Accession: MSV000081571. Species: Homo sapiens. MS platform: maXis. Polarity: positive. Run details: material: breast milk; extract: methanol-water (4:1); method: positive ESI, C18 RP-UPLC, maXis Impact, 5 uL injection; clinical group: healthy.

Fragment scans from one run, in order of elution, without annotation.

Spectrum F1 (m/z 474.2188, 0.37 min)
strong (>30%): 132.1028
medium (5-30%): 86.0967 132.0777 133.1052 145.0491
weak (<5%): 91.0372 127.0398 134.0419 163.0578

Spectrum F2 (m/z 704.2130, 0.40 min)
strong (>30%): 362.0964 365.1049
medium (5-30%): 145.0491 163.0603 325.1123 366.1089
weak (<5%): 353.0913

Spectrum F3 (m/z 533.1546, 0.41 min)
strong (>30%): 191.0378 353.0909 362.0958
medium (5-30%): 182.0329 200.0435 242.0531 261.0287 263.0594 272.0642 279.0376 281.0696 321.0489 344.0865 363.0999
weak (<5%): 192.0393 251.0594 363.0585 381.0721

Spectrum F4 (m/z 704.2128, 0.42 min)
strong (>30%): 362.0961 365.1049
medium (5-30%): 163.0594 325.1119 366.1088
weak (<5%): 145.0504 353.0901

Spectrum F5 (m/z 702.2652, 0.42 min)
strong (>30%): 163.0598 362.0968
medium (5-30%): 127.0385 145.0493 272.0647 281.0695 325.1133 343.1250 353.0908 363.0988 365.1046
weak (<5%): 164.0639 191.0385 263.0599

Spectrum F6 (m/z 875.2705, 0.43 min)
strong (>30%): 362.0964
medium (5-30%): 363.1016 533.1517
weak (<5%): 353.0925 533.6563

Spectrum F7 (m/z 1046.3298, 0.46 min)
strong (>30%): 362.0968 533.1536
medium (5-30%): 325.1133 363.0977 365.1074 533.6544 534.1539
weak (<5%): 343.1255

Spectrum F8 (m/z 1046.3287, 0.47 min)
strong (>30%): 362.0967 533.1547
medium (5-30%): 325.1116 343.1258 363.0985 365.1067 533.6545 534.1571
weak (<5%): 163.0604

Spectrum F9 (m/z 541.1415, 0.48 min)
strong (>30%): 277.0006 295.0112 379.0266 397.0430
medium (5-30%): 145.0520 174.9719 190.0199 210.9723 216.9769 234.9892 271.0462 275.0008 278.0097 300.9980 319.0130 337.0190 350.0266 398.0407

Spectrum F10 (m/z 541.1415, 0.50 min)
strong (>30%): 277.0013 295.0106 379.0336 397.0401
medium (5-30%): 97.0284 145.0510 163.0580 174.9756 234.9869 271.0473 272.0866 278.0034 280.0480 289.0010 300.9969 337.0192 370.0850 398.0437

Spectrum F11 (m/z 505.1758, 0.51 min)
strong (>30%): 120.0808 166.0857
medium (5-30%): 103.0525 107.0486 149.0571 163.0593 182.0305 362.1138
weak (<5%): 109.0283 145.0502 154.0180 171.9968 196.9723 204.0843 255.0578 273.0910 281.0707 291.0395

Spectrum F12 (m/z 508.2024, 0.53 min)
strong (>30%): 120.0801 166.0858
medium (5-30%): 163.0582 365.1097
weak (<5%): 149.0572 167.0858 263.0616 264.0691 272.0626 273.0800

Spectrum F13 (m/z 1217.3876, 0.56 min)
strong (>30%): 362.0967 533.1524 533.6575
medium (5-30%): 163.0619 325.1170 343.1272 360.1471 363.1009 365.1050 534.1614 704.2116 704.7185
weak (<5%): 534.6629 876.2797

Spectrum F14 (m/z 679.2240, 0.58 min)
strong (>30%): 365.1052
medium (5-30%): 337.1024 366.1105 367.1100
weak (<5%): 362.0922

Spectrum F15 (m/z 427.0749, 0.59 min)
strong (>30%): 261.0269 279.0403
medium (5-30%): 98.9762 99.0436 148.0204 161.0106 170.9947 185.0117 189.0059 191.0384 194.9970 219.0188 237.0248 262.0363 279.0948 280.0438 284.0610 362.0986

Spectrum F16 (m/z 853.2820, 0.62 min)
strong (>30%): 511.1624 512.1685
medium (5-30%): 204.0861 365.1085 366.1425 435.1199
weak (<5%): 138.0542 186.0757 362.0987 366.1078 397.0376 508.1645

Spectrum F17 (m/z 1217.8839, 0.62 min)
strong (>30%): 362.0977 365.1090 533.1567
medium (5-30%): 163.0668 325.1180 343.1244 533.6586 534.1534 534.6562 704.2147 876.3057
weak (<5%): 360.1471 381.0840 469.0726 704.7016 706.2073 707.2174 877.2913

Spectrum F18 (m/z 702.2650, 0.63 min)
strong (>30%): 163.0600 362.0958
medium (5-30%): 145.0486 272.0659 281.0702 325.1161 353.0925 363.0982 365.1037
weak (<5%): 127.0394 263.0592 343.1201

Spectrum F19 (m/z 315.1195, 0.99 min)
strong (>30%): 105.0342 149.0600
medium (5-30%): 97.0300 106.0354 160.9940 166.1043 184.9871 186.1186 188.0392 192.9779 201.0017 201.9486 225.1616 233.0099 259.1642 275.1511 281.0977 313.2075

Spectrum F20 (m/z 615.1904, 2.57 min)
strong (>30%): 337.1064
medium (5-30%): 301.0740 338.1086
weak (<5%): 323.0547 435.6730

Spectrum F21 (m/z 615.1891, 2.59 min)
strong (>30%): 337.1052
medium (5-30%): 301.0748 338.1061
weak (<5%): 136.9887 226.0280 226.9174 233.1472 302.0747 303.0834 330.9500 336.2524 337.3163 388.2138 393.9547 469.3140 541.0645

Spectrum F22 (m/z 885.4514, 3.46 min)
strong (>30%): 272.1714 273.1770
medium (5-30%): 157.0970 185.0908 226.1235 298.1402 299.1768 339.2090 414.2576 456.2203 524.2834 584.4238 658.6570 658.9951 771.8580 773.3710 834.4559 852.3962

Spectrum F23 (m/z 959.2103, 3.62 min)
strong (>30%): 286.1760
medium (5-30%): 86.0964 183.1505 211.1431 287.1822 858.6559 858.9012 859.1439
weak (<5%): 171.1079 184.1503 212.1451 258.1021 385.2524 419.7234 788.6110 826.1390 887.9111 931.1898

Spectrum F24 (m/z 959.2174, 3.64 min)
strong (>30%): 286.1756
medium (5-30%): 183.1481 184.1530 189.1267 211.1421 287.1782 385.2428 734.8405 859.3947
weak (<5%): 169.1324 171.1035 212.1474 258.1487 302.1704 660.9734 858.6328 858.9041

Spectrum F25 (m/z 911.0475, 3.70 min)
strong (>30%): 183.1516 211.1448 233.1676 286.1777
medium (5-30%): 120.0789 129.1029 147.0859 189.1290 211.0996 212.1451 261.1577 287.1781 332.1962 348.1797 455.2307 722.2443 830.5854 841.0118

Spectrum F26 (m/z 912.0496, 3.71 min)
strong (>30%): 286.1779
medium (5-30%): 86.0968 183.1476 189.1257 211.1419 212.1467 233.1599 234.1663 261.1671 268.1531 287.1761 288.1763 461.2621 787.9590 812.0472 860.7373 905.1101 907.4458

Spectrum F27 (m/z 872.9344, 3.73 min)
strong (>30%): 157.1338 211.1421 286.1756
medium (5-30%): 157.1612 183.1490 185.1262 189.1193 212.1506 216.1038 227.0631 258.1430 287.1725 298.1494 368.1534 428.2368 527.0073 726.1411 815.4151

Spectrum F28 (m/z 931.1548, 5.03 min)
strong (>30%): 183.1484 211.1420 226.1177 354.1753
medium (5-30%): 86.0977 198.1223 212.1514 217.1341 227.1194 246.1251 295.1826 325.1859 339.2005 436.2481 473.2475 604.3379 624.3669 629.3268

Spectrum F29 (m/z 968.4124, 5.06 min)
strong (>30%): 211.1439 226.1177 323.1723
medium (5-30%): 115.0857 120.0795 173.1316 183.1503 217.1331 233.1273 268.1661 340.1603 354.1762 408.2598 410.2470 436.2456 507.2166 598.3024 624.3737

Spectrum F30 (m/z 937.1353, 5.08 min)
strong (>30%): 183.1488 211.1454 226.1178 323.1714 624.3752
medium (5-30%): 110.0735 115.0867 169.1335 197.1252 209.0903 212.1456 245.1319 324.2323 339.2037 340.1583 436.2557 464.2296 572.3350
